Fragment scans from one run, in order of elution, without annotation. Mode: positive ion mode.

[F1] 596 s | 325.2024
mz,int
181.0782,0.054
185.1920,0.040
193.0620,0.041
215.8691,0.039
220.8505,0.039
230.8526,0.043
233.8811,0.100
235.1084,0.049
238.8667,0.052
261.1488,0.039
265.0867,0.066
267.0962,0.042
282.3019,0.113
283.3042,0.075
323.1341,0.067
323.1862,0.162
323.2473,0.038
325.2013,1.000

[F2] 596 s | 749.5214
mz,int
184.0515,0.024
239.2196,0.008
313.2609,0.022
314.2626,0.007
475.3235,0.006
493.2743,0.064
494.2769,0.016
497.3051,0.155
498.3074,0.046
499.3118,0.009
579.4355,0.006
581.4542,0.007
746.5643,0.005
747.5638,0.007
749.5210,1.000

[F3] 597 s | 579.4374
mz,int
323.1873,0.069
324.1889,0.014
325.2013,0.032
326.2049,0.008
327.2187,0.006
577.4216,0.075
579.4372,1.000

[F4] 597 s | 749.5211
mz,int
184.0516,0.019
239.2218,0.008
309.2295,0.008
313.2632,0.021
493.2734,0.071
494.2762,0.021
497.3051,0.167
498.3071,0.043
499.3107,0.009
579.4386,0.007
581.4517,0.007
746.5755,0.006
747.5127,0.005
747.5604,0.005
749.5212,1.000

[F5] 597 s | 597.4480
mz,int
321.1736,0.005
323.1864,0.019
339.1816,0.046
340.1844,0.010
341.1984,0.047
342.2013,0.012
343.2137,0.042
344.2162,0.010
475.3735,0.008
594.4268,0.005
595.4323,0.161
597.4485,1.000

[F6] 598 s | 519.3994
mz,int
109.0696,0.009
123.0168,0.005
137.1049,0.006
237.1300,0.106
238.1324,0.013
280.2510,0.006
477.3488,0.016
478.3555,0.007
488.2109,0.012
500.4845,0.006
501.4834,0.005
502.2315,0.006
516.4050,0.010
517.2570,0.070
517.3299,0.009
517.3655,0.013
517.4236,0.006
519.3994,1.000

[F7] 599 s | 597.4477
mz,int
339.1813,0.095
341.1987,0.125
343.2133,0.149
595.4331,1.000
597.4473,0.981

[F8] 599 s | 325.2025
mz,int
69.0330,0.044
95.0519,0.050
133.0712,0.040
158.9369,0.046
159.0912,0.067
166.9612,0.041
237.0926,0.045
243.8678,0.040
265.0857,0.055
267.1048,0.046
279.0782,0.048
282.3005,0.206
323.1330,0.115
323.1866,0.194
325.2030,1.000

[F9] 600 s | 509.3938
mz,int
69.0343,0.024
83.0522,0.030
111.0494,0.023
121.0357,0.022
125.1046,0.024
133.0728,0.039
145.0799,0.025
157.0761,0.021
161.1099,0.027
193.0659,0.031
221.0343,0.021
235.1083,0.023
237.0896,0.023
240.1785,0.022
251.1853,0.038
251.2295,0.037
252.2170,0.026
256.2499,0.109
283.2155,0.024
283.2524,0.068
308.0915,0.024
335.1703,0.025
341.1978,0.031
345.1821,0.021
506.3834,0.028
506.4399,0.023
507.2010,0.027
507.2400,0.026
507.2826,0.043
507.3788,0.138
509.3952,1.000

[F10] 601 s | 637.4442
mz,int
95.0534,0.034
107.0535,0.034
119.9907,0.055
145.0753,0.044
147.0900,0.033
199.1269,0.031
253.1786,0.036
271.1902,0.043
299.1856,0.033
321.1709,1.000
322.1750,0.254
323.1865,0.116
324.1914,0.030
325.2025,0.069
355.1793,0.181
381.1946,0.168
382.1988,0.039
383.2118,0.124
384.2158,0.037
385.2263,0.120
577.4199,0.363
578.4241,0.152
579.4366,0.414
580.4398,0.099
581.4512,0.248
582.4551,0.040
634.4749,0.048
634.5056,0.050
635.4658,0.066
635.5209,0.078
635.5729,0.048
637.4457,0.610

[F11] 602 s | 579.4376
mz,int
323.1870,0.057
324.1898,0.012
325.2014,0.009
577.4219,0.037
579.4376,1.000

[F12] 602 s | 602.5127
mz,int
283.1937,0.035
343.2151,0.151
344.2139,0.034
345.2303,0.372
346.2304,0.076
599.4630,1.000
600.4676,0.570

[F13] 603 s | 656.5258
mz,int
135.0903,0.036
149.1073,0.046
151.0501,0.621
152.0538,0.066
168.0787,0.275
169.0802,0.032
215.1607,0.036
233.1722,0.044
253.1781,0.074
299.1868,0.035
353.1988,1.000
354.2029,0.199
400.2772,0.124
401.2794,0.039
653.4401,0.201
654.4446,0.135

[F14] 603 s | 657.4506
mz,int
151.0504,0.309
152.0538,0.041
168.0784,0.129
253.1788,0.053
299.1886,0.031
353.1988,1.000
354.2021,0.251
355.2063,0.036
400.2769,0.049
654.4438,0.071
655.4532,0.065
657.4502,0.475

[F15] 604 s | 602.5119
mz,int
105.0393,0.030
119.0559,0.033
121.0727,0.046
145.0737,0.030
147.0920,0.037
161.1081,0.036
185.1093,0.032
299.1862,0.041
343.2125,0.147
344.2172,0.039
345.2294,0.149
599.4631,1.000
600.4680,0.494

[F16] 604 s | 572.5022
mz,int
81.0358,0.045
91.0204,0.031
105.0384,0.072
107.0556,0.037
119.0569,0.045
121.0716,0.063
123.0882,0.058
133.0748,0.057
135.0899,0.037
145.0762,0.060
147.0907,0.051
149.0705,0.031
159.0953,0.047
173.1113,0.049
175.1268,0.031
189.1413,0.030
280.2519,0.042
286.2243,0.055
301.2037,0.048
313.2015,0.134
314.2055,0.045
315.1812,0.052
315.2176,0.069
317.1956,0.032
319.2097,0.033
321.1712,0.061
569.4512,1.000
570.4555,0.712

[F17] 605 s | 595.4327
mz,int
339.1829,0.047
340.1867,0.009
341.1974,0.013
593.4478,0.006
595.4323,1.000

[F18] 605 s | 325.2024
mz,int
90.9436,0.044
111.0840,0.042
116.9446,0.077
117.0407,0.054
210.8607,0.076
233.8891,0.062
253.0923,0.054
265.0916,0.093
282.3008,0.095
283.3028,0.049
305.1222,0.044
323.1325,0.106
323.1870,0.130
325.2013,1.000

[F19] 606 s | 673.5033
mz,int
303.2185,0.047
317.2346,0.093
352.3119,0.111
353.3129,0.032
355.2148,0.168
356.2178,0.040
357.2305,0.867
358.2346,0.208
415.2388,0.040
416.3106,0.040
611.4645,0.262
612.4690,0.093
613.4793,1.000
614.4821,0.389
615.4851,0.064
670.4824,0.039
671.4867,0.327
673.5013,0.487

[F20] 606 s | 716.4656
mz,int
108.0172,0.014
325.2025,0.006
334.1981,0.007
352.3105,0.032
416.3157,0.025
417.3122,0.006
424.2377,0.015
425.2451,0.006
458.2394,0.007
460.2178,0.202
461.2204,0.069
462.2137,0.068
463.2201,0.019
497.2769,0.021
498.2819,0.008
579.4379,0.021
607.4711,0.011
653.5111,0.006
680.4906,0.017
681.4899,0.012
713.5267,0.030
714.4868,0.038
714.5428,0.023
716.4653,1.000

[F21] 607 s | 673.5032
mz,int
108.0168,0.038
303.1445,0.088
303.2189,0.069
317.2360,0.093
352.3097,0.113
353.3154,0.034
355.2151,0.213
356.2195,0.047
357.2308,0.886
358.2330,0.203
415.2369,0.037
611.4633,0.428
612.4682,0.180
613.4796,1.000
614.4837,0.419
615.4882,0.091
670.4815,0.053
671.4834,0.500
673.5027,0.544

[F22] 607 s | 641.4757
mz,int
264.2509,0.022
323.1869,0.046
325.2028,0.055
341.1982,0.022
341.2369,0.084
357.2304,0.199
358.2360,0.060
383.2108,0.243
384.2162,0.061
385.2274,0.453
386.2311,0.103
387.2374,0.037
388.2781,0.027
403.2376,0.043
421.2861,0.023
500.4818,0.024
502.4961,0.039
518.4910,0.043
520.5043,0.043
579.4402,0.116
580.4403,0.039
581.4523,0.302
582.4564,0.129
583.4649,0.058
638.4548,0.044
638.5349,0.089
639.4603,0.709
641.4749,1.000

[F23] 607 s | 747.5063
mz,int
184.0517,0.142
187.0542,0.025
189.0706,0.014
205.0660,0.049
223.0793,0.028
233.0629,0.076
234.0661,0.014
251.0744,0.234
252.0789,0.039
269.0872,0.277
270.0900,0.045
308.1369,0.046
323.1851,0.021
515.3318,0.022
572.3890,0.031
573.3938,0.020
575.3517,0.055
576.3565,0.021
579.4371,0.021
581.4477,0.029
627.4603,0.024
632.4106,0.038
633.4146,0.016
635.3772,0.038
636.3785,0.017
684.5189,0.078
685.5222,0.030
687.4819,0.169
688.4835,0.074
689.4921,0.021
744.5418,0.438
745.5489,0.233
747.5053,1.000

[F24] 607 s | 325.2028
mz,int
119.0573,0.045
135.0906,0.041
149.1063,0.051
165.0264,0.062
179.0410,0.044
224.0680,0.049
233.8821,0.077
237.0950,0.042
238.8629,0.045
243.8706,0.050
277.1261,0.050
282.3026,0.108
323.1401,0.051
323.1856,0.140
325.2029,1.000

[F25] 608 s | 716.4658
mz,int
108.0180,0.039
133.0799,0.019
135.0907,0.019
151.0502,0.020
161.1081,0.024
165.0647,0.030
184.0501,0.025
274.1741,0.020
301.1626,0.028
323.1891,0.037
325.2647,0.026
333.1975,0.047
334.1965,0.050
334.2979,0.090
335.2053,0.019
335.2968,0.029
352.3096,0.125
353.3160,0.027
369.2373,0.023
369.3369,0.020
398.3033,0.046
416.3145,0.110
424.2422,0.030
458.2399,0.031
460.2185,0.293
461.2198,0.058
462.2131,0.079
463.2179,0.028
497.2761,0.227
498.2782,0.059
579.4318,0.043
581.4481,0.022
654.5227,0.019
713.5494,0.096
714.4876,0.147
716.4651,1.000

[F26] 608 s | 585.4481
mz,int
121.0720,0.009
133.0740,0.010
325.2007,0.022
326.2048,0.030
327.1840,0.014
327.2164,0.034
329.1992,0.018
329.2325,0.012
331.2121,0.009
525.4251,0.009
581.4488,0.012
582.4554,0.279
583.4612,0.230
585.4474,1.000

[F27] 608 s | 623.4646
mz,int
84.9954,0.017
289.9294,0.019
290.9145,0.010
297.1944,0.012
323.1871,0.017
329.9450,0.013
331.9433,0.032
337.1671,0.094
338.1711,0.026
339.1822,0.300
340.1863,0.055
341.1969,0.038
351.9481,0.022
367.1766,0.020
367.2152,0.018
368.2443,0.018
369.1952,0.200
370.1972,0.041
370.2614,0.031
371.2076,0.021
373.9572,0.011
393.9641,0.045
413.9681,0.033
415.9663,0.024
455.9822,0.043
457.9773,0.016
475.9890,0.051
477.9831,0.087
540.0039,0.248
541.0070,0.032
558.0143,0.069
561.4251,0.012
563.4426,0.022
620.4702,0.019
621.4493,0.124
623.4644,1.000

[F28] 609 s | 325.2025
mz,int
93.0386,0.070
109.0714,0.054
163.0512,0.077
171.0989,0.075
282.3043,0.157
323.1061,0.051
323.1863,0.249
325.2023,1.000

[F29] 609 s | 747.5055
mz,int
184.0513,0.295
205.0675,0.081
233.0629,0.050
251.0750,0.414
252.0799,0.052
269.0876,0.129
308.1360,0.093
323.2455,0.039
381.2193,0.031
383.3608,0.044
572.3932,0.071
575.3557,0.055
576.3551,0.031
576.4942,0.035
579.4384,0.081
581.4492,0.031
632.4123,0.076
635.3783,0.040
684.5176,0.101
685.5212,0.076
687.4818,0.075
688.4818,0.036
744.5407,1.000
745.5443,0.625
747.5060,0.851

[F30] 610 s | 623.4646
mz,int
84.9938,0.012
331.9424,0.013
337.1656,0.058
338.1682,0.015
339.1826,0.360
340.1869,0.071
341.1964,0.034
351.9492,0.011
367.1804,0.027
369.1945,0.088
370.1969,0.016
371.2101,0.021
393.9627,0.028
413.9672,0.022
415.9639,0.016
455.9825,0.024
475.9910,0.023
477.9843,0.052
540.0045,0.125
558.0166,0.040
563.4402,0.013
620.4738,0.014
621.4450,0.077
623.4644,1.000

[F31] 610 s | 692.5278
mz,int
152.0432,0.013
177.1410,0.012
277.1999,0.015
374.2937,0.150
375.2980,0.033
376.3093,0.015
381.2321,0.026
438.2958,0.306
439.2984,0.082
440.2956,0.020
557.4941,0.010
612.5342,0.011
628.5285,0.261
629.5300,0.133
630.5401,0.039
637.4799,0.019
677.5003,0.009
689.5328,0.025
690.5324,0.027
692.5276,1.000

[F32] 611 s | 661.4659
mz,int
151.0509,0.019
161.0358,0.011
168.0774,0.007
179.0480,0.011
189.0339,0.005
197.0613,0.013
207.0457,0.042
225.0574,0.169
226.0607,0.022
227.0683,0.005
243.0687,0.015
353.2000,0.005
356.3418,0.007
373.2281,0.005
377.1843,0.029
404.3118,0.007
437.2077,0.026
438.2186,0.008
489.3149,0.043
490.3199,0.017
546.3732,0.019
547.3735,0.006
549.3384,0.125
550.3397,0.041
551.3421,0.011
598.4960,0.005
601.4435,0.088
602.4455,0.040
603.4445,0.008
658.5048,0.151
659.5077,0.086
661.4664,1.000

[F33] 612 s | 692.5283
mz,int
147.0904,0.011
152.0438,0.023
166.0623,0.011
226.1629,0.010
236.1442,0.011
277.2007,0.014
306.2317,0.011
341.1994,0.012
374.2941,0.154
375.2990,0.048
376.3088,0.012
434.2589,0.014
438.2949,0.334
439.2985,0.086
440.3005,0.023
471.4135,0.015
558.4846,0.038
559.4856,0.013
612.5300,0.014
623.4654,0.010
628.5282,0.241
629.5299,0.101
630.5417,0.032
637.4898,0.012
689.5336,0.209
690.5353,0.133
692.5275,1.000

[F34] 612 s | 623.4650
mz,int
84.9944,0.075
203.1594,0.036
269.9207,0.037
323.1862,0.048
331.9414,0.060
337.1665,0.261
338.1700,0.044
339.1826,0.226
340.1870,0.051
341.1977,0.428
342.2008,0.080
343.2148,0.047
351.9476,0.065
365.1978,0.052
367.2151,0.170
368.2198,0.062
369.1936,0.052
371.2100,0.060
393.9626,0.157
413.9696,0.125
415.9637,0.117
455.9833,0.141
475.9889,0.143
477.9848,0.299
540.0042,0.767
541.0065,0.090
558.0145,0.269
558.4858,0.432
559.4868,0.124
561.4263,0.234
562.4283,0.076
563.4398,0.069
620.5192,0.050
621.4481,0.361
621.5057,0.076
623.4648,1.000

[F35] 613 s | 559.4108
mz,int
95.0172,0.009
105.0385,0.007
107.0553,0.008
119.0575,0.006
133.0745,0.007
149.0694,0.009
159.0916,0.007
161.1083,0.007
171.0940,0.005
275.1843,0.009
276.2168,0.006
285.2082,0.006
301.2018,0.013
305.2348,0.006
307.1919,0.032
308.1952,0.008
556.4407,0.008
557.4514,0.052
559.4100,1.000

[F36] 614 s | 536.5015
mz,int
250.2370,0.079
256.2481,0.037
262.2376,1.000
263.2410,0.210
280.2495,0.182
281.2531,0.038
518.4912,0.031

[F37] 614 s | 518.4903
mz,int
94.0322,0.039
250.2361,0.069
256.2478,0.032
262.2373,1.000
263.2408,0.218
280.2488,0.202
281.2541,0.033

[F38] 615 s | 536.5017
mz,int
94.0332,0.034
250.2368,0.082
256.2482,0.037
262.2377,1.000
263.2409,0.206
280.2495,0.193
281.2525,0.046

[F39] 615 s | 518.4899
mz,int
123.0874,0.032
250.2408,0.064
262.2372,1.000
263.2413,0.203
280.2480,0.121
281.2562,0.040
515.3604,0.059

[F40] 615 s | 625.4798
mz,int
339.1823,0.256
340.1881,0.070
341.1990,0.163
342.2009,0.043
343.2125,0.051
369.1960,0.030
393.9628,0.038
415.9623,0.031
455.9821,0.040
475.9893,0.032
477.9854,0.055
540.0037,0.148
541.0038,0.031
558.0155,0.042
558.4822,0.065
622.0281,1.000
622.4557,0.042
623.0314,0.280
623.4652,0.621
625.4791,0.618

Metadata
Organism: Sarcophyton glaucum
Instrument: maXis
Run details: extract: dichloromethane-methanol (1:1); genotype: clade F; latitude and longitude as deposited: 7.27 N, 134.53 E; material: soft coral tissue, dried; method: C18 reverse phase, ESI positive, maXis
Study: Sarcophyton coral samples from Palau
Keywords: coral
Repository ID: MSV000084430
